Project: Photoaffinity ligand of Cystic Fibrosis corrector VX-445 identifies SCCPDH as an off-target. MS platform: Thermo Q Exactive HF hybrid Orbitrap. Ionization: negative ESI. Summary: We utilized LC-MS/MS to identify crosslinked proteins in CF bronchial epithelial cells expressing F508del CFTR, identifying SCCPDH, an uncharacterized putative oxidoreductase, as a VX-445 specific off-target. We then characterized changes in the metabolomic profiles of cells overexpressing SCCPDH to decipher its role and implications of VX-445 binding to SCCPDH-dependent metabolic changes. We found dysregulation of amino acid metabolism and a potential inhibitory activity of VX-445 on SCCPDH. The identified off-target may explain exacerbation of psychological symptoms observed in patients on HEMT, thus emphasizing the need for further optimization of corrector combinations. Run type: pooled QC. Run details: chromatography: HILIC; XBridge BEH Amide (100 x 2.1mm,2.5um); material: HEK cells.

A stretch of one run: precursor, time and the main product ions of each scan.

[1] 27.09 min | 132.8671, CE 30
        mz       Int.
---------------------
  132.8671       1000
   80.4760         50

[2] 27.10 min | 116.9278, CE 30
        mz       Int.
---------------------
  116.9277       1000
   99.9257        247
   59.5145         36
   63.9844         35
   53.1772         29

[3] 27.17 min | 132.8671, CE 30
        mz       Int.
---------------------
  132.8670       1000
   58.3941         64
   85.7461         63
   66.7542         60
   65.6567         54

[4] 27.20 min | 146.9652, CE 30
        mz       Int.
---------------------
   61.9882       1000
   68.9959        165
  110.1184        120
  137.9310        109

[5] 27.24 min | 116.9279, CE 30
        mz       Int.
---------------------
  116.9279       1000
   99.9259        232
   61.6130         30

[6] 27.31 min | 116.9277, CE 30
        mz       Int.
---------------------
  116.9277       1000
   99.9257        278
   78.7717         31
   87.3814         31
   94.8046         30
   92.6403         30
   93.8089         28
   87.4060         27
  104.3726         26

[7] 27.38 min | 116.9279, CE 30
        mz       Int.
---------------------
  116.9280       1000
   99.9261        233
   72.4654         33
  108.9995         30
   97.5945         25

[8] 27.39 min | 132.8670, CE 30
        mz       Int.
---------------------
  132.8668       1000
   92.4711         76
   76.8119         67
  124.3528         67
   61.1281         66
   76.1441         64
   81.6080         58

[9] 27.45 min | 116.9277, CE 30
        mz       Int.
---------------------
  116.9278       1000
   99.9258        237
   83.1016         33
   73.0294         32
   84.1107         28
   52.0591         26

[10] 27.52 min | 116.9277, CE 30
        mz       Int.
---------------------
  116.9276       1000
   99.9254        265
   71.1978         32
   70.5964         28
  104.1773         25

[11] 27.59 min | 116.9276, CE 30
        mz       Int.
---------------------
  116.9278       1000
   99.9261        242
   56.9288         33
   85.4777         31
   59.6069         29
   87.7289         28

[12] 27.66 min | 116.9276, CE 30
        mz       Int.
---------------------
  116.9278       1000
   99.9258        264
   96.5653         32
   95.4573         28
   68.8020         27

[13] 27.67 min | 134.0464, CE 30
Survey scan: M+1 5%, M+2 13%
        mz       Int.
---------------------
  134.0464       1000
  107.0356        274
   88.7114         76
   86.8005         74
  124.6826         63
   63.0986         52

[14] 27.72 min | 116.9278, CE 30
        mz       Int.
---------------------
  116.9278       1000
   99.9258        255
  106.0810         27
  110.8525         26

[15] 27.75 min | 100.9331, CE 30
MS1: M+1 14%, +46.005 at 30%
        mz       Int.
---------------------
  100.9335       1000
   59.9229        182
   59.4191        174
   66.7790        173
   65.4138        172

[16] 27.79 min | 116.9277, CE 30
        mz       Int.
---------------------
  116.9278       1000
   99.9257        278
   56.9086         25

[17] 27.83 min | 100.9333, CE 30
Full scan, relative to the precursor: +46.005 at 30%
        mz       Int.
---------------------
  100.9333       1000
   64.0220        187
   72.9683        159

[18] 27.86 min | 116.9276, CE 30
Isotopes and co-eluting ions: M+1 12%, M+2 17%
        mz       Int.
---------------------
  116.9276       1000
   99.9256        288
   95.1155         27
  113.8430         26

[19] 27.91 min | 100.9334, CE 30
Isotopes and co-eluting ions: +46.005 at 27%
        mz       Int.
---------------------
  100.9335       1000
   89.9050        169
   78.9447        151

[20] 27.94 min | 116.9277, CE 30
        mz       Int.
---------------------
  116.9277       1000
   99.9258        243
   73.0288         27

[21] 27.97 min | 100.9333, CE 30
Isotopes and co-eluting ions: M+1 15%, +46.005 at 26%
        mz       Int.
---------------------
  100.9334       1000
   65.1587        139
   86.4098        121
   53.4397        108
   50.1922        105

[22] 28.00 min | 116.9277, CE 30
        mz       Int.
---------------------
  116.9277       1000
   99.9256        232
   62.2821         24
   65.7614         24
  106.6010         22
   70.2282         21
   64.9990         21
   53.4731         21

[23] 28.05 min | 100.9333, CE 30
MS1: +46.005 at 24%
        mz       Int.
---------------------
  100.9333       1000
   93.0455        117
   81.0348        116

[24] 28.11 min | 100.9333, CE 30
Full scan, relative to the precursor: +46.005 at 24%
        mz       Int.
---------------------
  100.9330       1000
   76.4462        213
   60.7036        183
   76.1623        176
   51.8806        163

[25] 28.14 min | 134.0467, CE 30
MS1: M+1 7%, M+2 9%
        mz       Int.
---------------------
  134.0464       1000
  107.0358        241
   59.4910         66
   64.1775         65
   65.4395         57

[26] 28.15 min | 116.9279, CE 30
        mz       Int.
---------------------
  116.9278       1000
   99.9258        262
   85.0988         22
   92.9616         20

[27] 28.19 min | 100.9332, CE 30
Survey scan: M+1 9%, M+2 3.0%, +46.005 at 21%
        mz       Int.
---------------------
  100.9332       1000
   91.1436        150
   89.5763        131
   77.7091        130
   81.5755        130
   57.8055        120

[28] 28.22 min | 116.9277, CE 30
        mz       Int.
---------------------
  116.9278       1000
   99.9258        210
   88.1031         23

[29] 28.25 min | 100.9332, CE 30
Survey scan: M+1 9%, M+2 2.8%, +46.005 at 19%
        mz       Int.
---------------------
  100.9332       1000
   58.6025        128

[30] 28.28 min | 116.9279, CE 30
        mz       Int.
---------------------
  116.9279       1000
   99.9259        222
  108.1037         22
   84.9662         20

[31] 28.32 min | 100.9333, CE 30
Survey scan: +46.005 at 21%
        mz       Int.
---------------------
   99.9259       1000
  100.9334        886

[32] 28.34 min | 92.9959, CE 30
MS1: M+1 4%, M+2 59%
        mz       Int.
---------------------
   92.9955       1000
   61.0001        111
   62.0647        109

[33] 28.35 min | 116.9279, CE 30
        mz       Int.
---------------------
  116.9277       1000
   99.9256        277
  113.0535         29
   90.4525         25
   75.4628         24
   50.2843         23
   62.7864         20

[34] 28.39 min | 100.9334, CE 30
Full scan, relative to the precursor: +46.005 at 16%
        mz       Int.
---------------------
  100.9332       1000
   96.3338        176
   87.5640        156
   82.8173        133

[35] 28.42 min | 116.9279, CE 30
        mz       Int.
---------------------
  116.9277       1000
   99.9258        277
   73.0295         28
   63.9264         20

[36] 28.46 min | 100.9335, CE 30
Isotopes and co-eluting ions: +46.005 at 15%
        mz       Int.
---------------------
  100.9335       1000
   55.5409        103
   60.0017         99

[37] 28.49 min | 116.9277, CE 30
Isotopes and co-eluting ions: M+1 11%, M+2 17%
        mz       Int.
---------------------
  116.9278       1000
   99.9258        229
  102.9803         21

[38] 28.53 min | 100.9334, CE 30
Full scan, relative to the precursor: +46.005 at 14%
        mz       Int.
---------------------
  100.9333       1000
   79.9251        114
   67.8847        106
   98.8637         98

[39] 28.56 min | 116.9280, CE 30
        mz       Int.
---------------------
  116.9277       1000
   99.9257        248
   73.0297         21
  112.0702         20

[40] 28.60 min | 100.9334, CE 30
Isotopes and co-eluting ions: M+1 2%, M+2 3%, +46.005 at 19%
        mz       Int.
---------------------
  100.9331       1000
   66.5946        139
   70.3887        122
   88.8233        112
   73.1756        108
   64.9926        105

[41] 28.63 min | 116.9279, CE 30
        mz       Int.
---------------------
  116.9279       1000
   99.9259        277
  101.0802         23
   96.0652         21

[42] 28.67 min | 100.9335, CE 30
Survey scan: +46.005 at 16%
        mz       Int.
---------------------
  100.9332       1000
   77.0859         93

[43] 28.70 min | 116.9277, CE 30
        mz       Int.
---------------------
  116.9279       1000
   99.9259        256
   50.8711         21
   53.1941         21

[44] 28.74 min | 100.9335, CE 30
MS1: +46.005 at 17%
        mz       Int.
---------------------
  100.9332       1000
   64.3414        103
   83.4323         98
   58.2416         94
   79.9554         88

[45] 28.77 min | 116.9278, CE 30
        mz       Int.
---------------------
  116.9279       1000
   99.9259        266
   55.4161         20

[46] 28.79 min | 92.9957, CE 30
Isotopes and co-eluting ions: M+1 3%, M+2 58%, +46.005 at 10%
        mz       Int.
---------------------
   92.9956       1000
   65.6016         91

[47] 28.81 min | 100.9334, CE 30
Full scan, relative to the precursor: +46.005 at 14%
        mz       Int.
---------------------
  100.9335       1000
   76.6618        111
   81.1225        108

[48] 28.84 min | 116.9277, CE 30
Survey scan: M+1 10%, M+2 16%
        mz       Int.
---------------------
  116.9276       1000
   99.9256        249
  105.8908         17

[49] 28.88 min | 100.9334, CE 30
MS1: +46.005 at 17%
        mz       Int.
---------------------
  100.9330       1000
   51.8720        118
   51.2334         92
   51.9134         92

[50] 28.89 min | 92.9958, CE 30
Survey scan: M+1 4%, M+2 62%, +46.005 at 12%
        mz       Int.
---------------------
   92.9957       1000
   67.5469        144
   86.8730        129
   56.2311        116
   52.6650        115

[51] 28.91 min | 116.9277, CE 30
        mz       Int.
---------------------
  116.9276       1000
   99.9256        233
   65.2098         24
   67.5129         21
   50.4572         19
   51.7691         17
   61.1596         17

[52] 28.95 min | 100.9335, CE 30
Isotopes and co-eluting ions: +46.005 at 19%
        mz       Int.
---------------------
  100.9334       1000
   88.8901        126
   85.0700        123
   57.9767        117

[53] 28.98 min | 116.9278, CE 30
        mz       Int.
---------------------
  116.9276       1000
   99.9256        232
   73.0289         26

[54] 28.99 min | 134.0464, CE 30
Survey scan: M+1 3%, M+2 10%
        mz       Int.
---------------------
  134.0464       1000
  107.0358        281
  120.7508         67
   59.5161         59
   77.9917         56

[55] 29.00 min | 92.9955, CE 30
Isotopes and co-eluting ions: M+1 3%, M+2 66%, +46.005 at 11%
        mz       Int.
---------------------
   92.9958       1000
   63.3236        123
   65.2919        105
   75.9458         95

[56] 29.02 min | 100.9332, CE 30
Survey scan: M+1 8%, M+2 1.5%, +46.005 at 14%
        mz       Int.
---------------------
  100.9334       1000
   65.8702        128
   70.6531        110
   79.2401        105
   63.8453        100

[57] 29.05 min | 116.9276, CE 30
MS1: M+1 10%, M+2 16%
        mz       Int.
---------------------
  116.9279       1000
   99.9259        217

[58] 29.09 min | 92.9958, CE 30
        mz       Int.
---------------------
   92.9959       1000
   83.8901        134
   65.0144        125

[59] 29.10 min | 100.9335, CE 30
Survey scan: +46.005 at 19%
        mz       Int.
---------------------
  100.9335       1000
   69.4222        126
   76.7410        122

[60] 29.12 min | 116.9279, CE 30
        mz       Int.
---------------------
  116.9277       1000
   99.9258        230
  106.0796         19
